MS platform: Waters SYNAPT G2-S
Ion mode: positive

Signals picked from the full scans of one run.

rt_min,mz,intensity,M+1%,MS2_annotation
0.57,129.015,3.5e4,-,
0.57,124.036,5.6e3,-,
0.63,175.119,4.4e3,-,
0.71,104.107,5.0e4,-,
0.78,144.102,2.3e6,-,
0.78,381.078,3.2e5,-,
0.78,365.104,1.4e5,12,
0.78,138.055,7.8e4,-,
0.78,143.082,5.7e4,-,
0.78,114.066,4.8e4,-,
0.78,162.112,3.8e4,-,
0.78,140.070,3.7e4,-,
0.78,132.077,3.5e4,-,
0.78,118.086,2.9e4,-,
0.78,527.156,1.9e4,21,
0.78,166.085,1.3e4,-,
0.78,124.087,9.9e3,-,
0.78,141.066,9.2e3,-,
0.78,236.998,7.4e3,-,
0.78,170.092,5.6e3,-,
0.78,110.071,3.4e3,-,
0.78,248.112,3.4e3,-,
0.86,130.086,6.6e4,-,C6H12NO2+
0.86,204.123,3.0e4,-,
0.86,689.208,1.9e4,-,
0.86,262.128,1.6e4,-,
0.86,261.144,9.2e3,-,
0.86,361.171,9.1e3,-,
0.86,112.051,8.2e3,-,
0.86,158.092,8.2e3,-,
0.86,217.154,6.8e3,-,
0.86,217.068,5.3e3,-,
0.86,267.058,3.8e3,-,
0.86,216.123,3.4e3,-,
0.92,139.050,4.9e4,-,
0.92,156.065,3.5e4,-,
0.92,290.122,1.4e4,-,
0.92,195.112,6.0e3,-,
0.92,112.112,5.8e3,-,
0.92,114.055,5.1e3,-,
0.92,112.039,4.8e3,-,
0.92,189.087,4.6e3,-,
0.92,145.050,4.4e3,-,
0.92,242.113,4.2e3,-,
0.92,256.093,3.6e3,-,
1.00,123.055,1.3e5,-,
1.00,160.133,1.0e5,-,
1.00,202.118,2.7e4,-,
1.00,150.057,1.8e4,-,
1.00,259.128,1.3e4,-,
1.00,125.071,1.3e4,-,
1.00,301.149,1.2e4,-,
1.00,133.032,1.2e4,-,
1.00,124.039,1.2e4,-,
1.00,330.058,1.2e4,-,
1.00,126.055,9.9e3,-,
1.00,184.060,9.5e3,-,
1.00,166.072,9.1e3,-,
1.00,200.102,8.6e3,-,
1.00,130.050,7.8e3,-,
1.00,316.101,6.9e3,-,
1.00,180.102,6.2e3,-,
1.00,228.097,5.5e3,-,
1.00,469.105,5.1e3,-,
1.00,113.023,4.5e3,-,
1.00,184.096,4.4e3,-,
1.00,140.034,3.9e3,-,
1.00,162.056,3.7e3,-,
1.00,227.102,3.7e3,-,
1.00,238.071,3.4e3,-,
1.00,196.060,3.2e3,-,
1.06,271.139,1.6e5,-,C11H19N4O4+
1.06,229.154,9.9e4,11,
1.06,172.097,3.3e4,-,
1.06,170.081,3.0e4,-,
1.06,348.069,2.4e4,-,
1.06,126.091,1.9e4,-,
1.06,225.123,1.7e4,-,
1.06,283.139,1.4e4,-,
1.06,215.102,1.4e4,-,
1.06,213.123,1.4e4,-,
1.06,326.086,1.0e4,24,
1.06,226.118,8.6e3,-,
1.06,154.086,8.0e3,-,
1.06,151.061,6.5e3,-,
1.06,243.043,6.3e3,-,
1.06,179.118,5.2e3,-,
1.06,259.076,4.4e3,-,
1.06,186.021,4.4e3,-,
1.06,183.113,3.8e3,-,
1.06,128.107,3.5e3,-,
1.06,169.097,3.5e3,-,
1.06,104.071,3.5e3,-,
1.06,179.081,3.2e3,-,
1.12,137.045,3.2e5,-,C5H5N4O+
1.12,152.057,8.9e4,-,
1.12,241.154,6.7e4,12,
1.12,135.030,1.0e4,-,
1.12,110.035,9.8e3,-,
1.12,196.096,9.3e3,-,
1.12,343.160,8.3e3,-,
1.12,260.196,6.2e3,-,
1.12,186.076,5.9e3,-,
1.12,187.107,4.9e3,-,
1.12,185.042,3.8e3,-,
1.12,332.075,3.2e3,-,
1.21,153.066,1.1e6,-,C7H8N2O2 [M+H]+
1.21,136.039,8.3e5,-,
1.21,136.061,4.4e5,-,
1.21,154.050,2.8e5,-,
1.21,108.044,2.8e4,-,
1.21,407.114,2.6e4,-,
1.21,343.062,1.9e4,16,
1.21,168.065,1.5e4,-,
1.21,231.083,1.3e4,-,
1.21,119.035,1.2e4,-,
1.21,423.087,1.0e4,-,
1.21,122.025,8.4e3,-,
1.21,181.060,5.8e3,-,
1.21,359.037,5.7e3,-,
1.21,288.202,4.3e3,-,
1.21,327.117,4.2e3,-,
1.21,149.071,3.6e3,-,
1.27,132.102,2.6e4,-,
1.27,166.050,2.1e4,-,
1.27,132.011,2.0e4,-,
1.27,215.139,1.2e4,-,
1.27,192.032,1.1e4,-,
1.27,184.060,1.1e4,-,
1.27,158.081,1.1e4,-,
1.27,230.114,9.8e3,-,
1.27,240.035,7.8e3,-,
1.27,262.017,7.8e3,-,
1.27,185.092,7.0e3,-,
1.27,257.113,6.9e3,-,
1.27,302.065,6.6e3,-,
1.27,265.084,6.4e3,-,
1.27,146.060,6.1e3,-,
1.27,140.081,3.6e3,-,
1.35,203.081,4.3e4,19,
1.35,144.065,2.6e4,-,
1.35,221.091,2.5e4,-,
1.35,218.138,2.3e4,-,
1.35,128.071,1.9e4,-,
1.35,153.040,1.8e4,-,
1.35,215.102,1.5e4,-,
1.35,152.033,1.3e4,-,
1.35,110.060,1.3e4,-,
1.35,173.092,1.2e4,-,
1.35,226.068,1.2e4,-,
1.35,256.081,1.1e4,-,
1.35,127.087,1.0e4,-,
1.35,100.076,1.0e4,-,
1.35,218.102,6.6e3,-,
1.35,287.072,5.2e3,-,
1.35,240.086,5.0e3,-,
1.35,138.019,4.1e3,-,
1.35,214.107,4.0e3,-,
1.41,276.143,1.7e5,12,C12H22NO6+
1.41,177.102,7.9e4,-,
1.41,155.081,6.7e4,-,
1.41,142.086,6.1e4,-,
1.41,438.195,5.0e4,23,C18H32NO11+
1.41,258.133,4.5e4,16,
1.41,456.205,2.8e4,20,C18H34NO12+
1.41,230.138,2.8e4,12,
1.41,160.097,2.4e4,-,
1.41,140.071,2.1e4,-,
1.41,198.075,2.0e4,-,
1.41,294.154,1.8e4,15,
1.41,210.076,1.4e4,-,
1.41,316.136,9.1e3,-,
1.41,478.187,7.0e3,-,
1.41,179.081,4.5e3,-,
1.41,270.094,4.4e3,-,
1.41,167.118,3.9e3,-,
1.41,212.128,3.4e3,-,
1.49,262.164,4.6e4,-,CAR 5:0;O; C12H23NO5 [M+H]+
1.49,150.091,4.2e4,-,C9H12NO+
1.49,312.115,1.2e4,-,
1.49,290.134,1.2e4,-,
1.49,162.022,1.1e4,-,
1.49,313.138,1.1e4,-,
1.49,289.088,9.7e3,-,
1.49,187.108,9.4e3,-,
1.49,233.113,7.4e3,-,
1.49,188.092,6.5e3,-,
1.49,228.085,4.0e3,-,
1.55,275.110,1.0e5,-,
1.55,166.072,9.1e4,-,
1.55,399.124,3.3e4,18,
1.55,298.112,6.8e3,-,
1.55,180.088,5.9e3,-,
1.55,195.076,5.1e3,-,
1.61,239.100,1.0e5,-,
1.61,112.076,7.1e4,-,
1.61,297.107,1.9e4,-,
1.61,175.108,1.3e4,-,
1.61,354.128,1.1e4,-,
1.61,236.066,8.9e3,-,
1.61,125.023,8.5e3,-,
1.61,191.081,5.4e3,-,
1.69,285.155,1.2e5,-,
1.69,245.149,5.7e4,-,
1.69,150.058,4.4e4,-,
1.69,152.056,3.3e4,-,
1.69,282.144,2.8e4,-,
1.69,244.118,1.2e4,-,
1.69,167.081,1.2e4,-,
1.69,333.112,8.1e3,-,
1.69,167.070,7.6e3,-,
1.69,357.211,7.2e3,-,
1.69,133.031,7.1e3,-,
1.69,154.086,6.2e3,-,
1.69,169.061,3.8e3,-,
1.69,271.076,3.6e3,-,
1.69,261.088,3.4e3,-,
1.69,293.114,3.4e3,-,
1.75,127.039,1.0e6,-,
1.75,254.102,9.0e4,-,
1.75,283.139,6.4e4,-,
1.75,281.149,3.7e4,-,
1.75,199.108,3.3e4,-,
1.75,182.081,2.5e4,-,
1.75,181.097,1.5e4,-,
1.75,199.021,1.2e4,-,
1.75,212.090,1.1e4,-,
1.75,310.175,8.4e3,-,
1.75,200.091,7.2e3,-,
1.75,193.097,5.7e3,-,
1.75,213.087,5.1e3,-,
1.75,165.055,5.1e3,-,
1.75,272.112,4.4e3,-,
1.84,297.144,6.0e6,-,
1.84,192.102,1.8e5,-,
1.84,253.154,8.2e4,-,
1.84,255.134,6.6e4,-,
1.84,210.112,5.0e4,-,
1.84,194.117,2.8e4,-,
1.84,283.127,2.6e4,-,
1.84,164.070,2.0e4,-,
1.84,253.116,1.8e4,-,
1.84,126.055,1.8e4,-,
1.84,126.091,1.8e4,-,
1.84,169.097,1.4e4,-,
1.84,122.060,1.3e4,-,
1.84,172.096,1.3e4,-,
1.84,256.117,1.2e4,-,
1.84,227.102,1.1e4,-,
1.84,136.076,9.9e3,-,
1.84,189.087,9.5e3,-,
1.84,215.139,5.3e3,-,
1.84,209.092,4.9e3,-,
1.84,382.110,3.6e3,-,
1.84,273.144,3.5e3,-,
1.90,206.045,6.5e5,-,xanthurenic acid; C10H7NO4 [M+H]+
1.90,178.050,1.7e5,-,
1.90,184.097,1.3e5,-,
1.90,279.133,1.0e5,-,
1.90,226.107,1.8e4,-,
1.90,243.133,1.6e4,-,
1.90,156.102,1.6e4,-,
1.90,225.123,1.1e4,-,
1.90,207.112,1.0e4,-,
1.90,229.118,7.3e3,-,
1.90,138.091,5.3e3,-,
1.90,129.102,5.1e3,-,
1.99,229.154,6.7e4,-,
1.99,190.086,5.6e4,-,
1.99,188.071,3.7e4,-,
1.99,247.128,2.7e4,-,
1.99,146.060,2.4e4,-,
1.99,267.133,2.0e4,-,
1.99,201.123,1.9e4,-,
1.99,195.112,1.7e4,-,
1.99,277.117,1.7e4,-,
1.99,224.128,1.5e4,-,
1.99,311.159,1.5e4,-,
1.99,132.102,1.4e4,-,
1.99,204.068,1.0e4,-,
1.99,227.138,9.8e3,-,
1.99,205.097,7.9e3,-,
1.99,325.138,4.5e3,-,
1.99,307.128,3.9e3,-,
2.05,265.117,3.6e4,-,
2.05,235.107,3.5e4,-,
2.05,213.123,2.3e4,-,
2.05,178.086,1.8e4,-,
2.05,247.108,1.7e4,-,
2.05,152.070,1.6e4,-,
2.05,114.066,1.3e4,-,
2.05,250.143,1.3e4,-,
2.05,197.092,9.8e3,-,
2.05,130.050,9.7e3,-,
2.05,323.159,8.7e3,-,
2.05,181.086,8.1e3,-,
2.05,186.058,7.9e3,-,
2.05,211.107,7.0e3,-,
2.05,208.061,6.1e3,-,
2.05,266.101,3.7e3,-,
2.11,162.055,6.5e5,-,
2.11,295.128,9.8e4,-,
2.11,382.148,7.0e4,-,
2.11,166.086,6.6e4,-,
2.11,209.128,5.5e4,-,
2.11,120.081,4.4e4,-,
2.11,210.112,4.2e4,-,
2.11,271.059,3.9e4,-,
2.11,206.117,2.6e4,-,
2.11,147.044,1.7e4,-,
2.11,121.065,1.2e4,-,
2.11,144.080,1.0e4,-,
2.11,107.049,9.3e3,-,
2.11,134.060,7.9e3,-,
2.11,249.123,5.5e3,-,
2.11,164.036,5.2e3,-,
2.11,171.114,5.1e3,-,
2.11,192.065,3.8e3,-,
2.20,239.139,1.5e5,-,
2.20,134.096,1.2e5,-,
2.20,263.138,1.0e5,-,
2.20,208.096,7.8e4,-,
2.20,236.091,5.2e4,-,
2.20,197.128,5.2e4,-,
2.20,116.071,4.6e4,-,
2.20,122.025,2.2e4,-,
2.20,180.102,2.1e4,-,
2.20,231.112,2.0e4,-,
2.20,179.070,1.5e4,-,
2.20,180.065,1.3e4,-,
2.20,137.059,1.2e4,-,
2.20,221.128,1.1e4,-,
2.20,283.164,1.0e4,-,
2.20,164.107,8.1e3,-,
2.20,145.101,5.5e3,-,
2.20,251.089,5.3e3,-,
2.20,117.071,5.1e3,-,
2.20,174.055,4.9e3,-,
2.26,118.065,2.6e5,-,
2.26,177.054,5.5e4,-,
2.26,329.155,3.0e4,-,
2.26,238.105,3.0e4,-,
2.26,130.065,2.3e4,-,
2.26,245.093,1.7e4,-,
2.26,263.102,1.4e4,-,
2.26,164.070,1.3e4,-,
2.26,411.196,1.2e4,-,
2.26,234.075,1.2e4,-,
2.26,123.044,1.2e4,-,
2.26,413.176,1.2e4,-,
2.26,327.140,1.0e4,-,
2.26,283.114,9.6e3,-,
2.26,387.160,9.1e3,-,
2.26,170.061,7.3e3,-,
2.26,281.099,5.5e3,-,
2.35,319.125,1.7e5,-,
2.35,279.133,9.3e4,-,
2.35,175.123,6.8e4,-,
2.35,237.123,5.6e4,-,
2.35,251.138,3.9e4,-,
2.35,148.112,2.9e4,-,
2.35,189.126,2.4e4,-,
2.35,191.117,2.3e4,-,
2.35,195.099,1.9e4,-,
2.35,261.123,1.3e4,-,
2.35,272.092,1.2e4,-,
2.35,311.145,1.1e4,-,
2.35,439.155,8.8e3,35,
2.35,223.144,8.4e3,-,
2.35,122.060,6.2e3,-,
2.35,147.116,5.6e3,-,
2.35,250.108,4.1e3,-,
2.35,219.137,3.7e3,-,
2.41,257.080,1.2e5,-,
2.41,425.176,4.3e4,22,
2.41,433.110,4.3e4,-,
2.41,133.101,1.2e4,-,
2.41,173.132,1.0e4,-,
2.41,191.143,1.0e4,-,
2.41,162.091,9.4e3,-,
2.41,197.117,9.3e3,-,
2.41,371.129,8.9e3,-,
2.41,441.171,8.7e3,-,
2.41,309.130,8.5e3,-,
2.41,149.096,8.4e3,-,
2.41,589.113,7.8e3,-,
2.41,249.146,7.1e3,-,
2.41,165.091,6.9e3,-,
2.41,176.071,5.1e3,-,
2.41,179.106,5.0e3,-,
2.41,216.138,4.5e3,-,
2.41,161.096,4.3e3,-,
2.41,301.119,4.2e3,-,
2.41,181.049,4.1e3,-,
2.41,385.144,3.5e3,-,
2.49,428.187,3.1e5,-,
2.49,188.074,1.8e5,-,
2.49,180.102,9.7e4,-,
2.49,226.143,6.5e4,-,
2.49,172.097,6.1e4,-,
